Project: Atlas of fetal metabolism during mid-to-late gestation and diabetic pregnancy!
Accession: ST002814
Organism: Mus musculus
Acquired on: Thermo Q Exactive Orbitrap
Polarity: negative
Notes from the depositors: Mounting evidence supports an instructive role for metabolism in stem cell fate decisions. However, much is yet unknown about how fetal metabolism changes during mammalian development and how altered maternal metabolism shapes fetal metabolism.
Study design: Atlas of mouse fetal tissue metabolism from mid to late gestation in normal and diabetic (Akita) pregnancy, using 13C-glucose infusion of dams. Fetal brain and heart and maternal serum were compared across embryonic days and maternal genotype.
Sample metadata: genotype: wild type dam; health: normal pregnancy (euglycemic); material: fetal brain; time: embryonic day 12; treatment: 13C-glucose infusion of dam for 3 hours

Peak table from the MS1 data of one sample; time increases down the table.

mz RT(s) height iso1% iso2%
977.195 612 2.3e4 - -
623.123 612 2.2e4 - -
334.025 612 2.2e4 - -
304.059 612 2.1e4 - -
184.953 612 1.8e4 - -
89.041 612 1.7e4 - -
248.022 612 1.6e4 - -
126.029 612 1.6e4 - -
226.952 612 1.4e4 - -
89.008 612 1.4e4 - -
77.013 612 1.3e4 - -
112.014 612 1.3e4 - -
683.107 612 1.3e4 - -
129.998 612 1.1e4 - -
588.072 615 1.9e5 24 17
744.080 615 1.5e5 34 -
371.536 615 1.1e5 29 -
175.997 615 8.7e4 - -
182.955 615 7.1e4 - -
88.977 615 4.6e4 - -
267.037 615 4.1e4 - -
132.993 615 3.8e4 - -
88.964 615 3.6e4 - -
293.533 615 3.5e4 - -
249.148 615 1.9e4 - -
671.116 615 1.7e4 - -
152.533 615 1.6e4 - -
213.184 615 1.2e4 - -
610.110 619 2.1e5 - -
288.948 619 1.4e5 - -
356.385 619 1.2e5 - -
201.134 619 1.2e5 - -
204.997 619 1.2e5 - -
200.964 619 9.7e4 - -
110.968 619 7.3e4 - -
304.551 619 7.3e4 - -
209.974 619 7.0e4 - -
465.980 619 5.7e4 - -
270.938 619 5.2e4 - -
714.240 619 5.1e4 - -
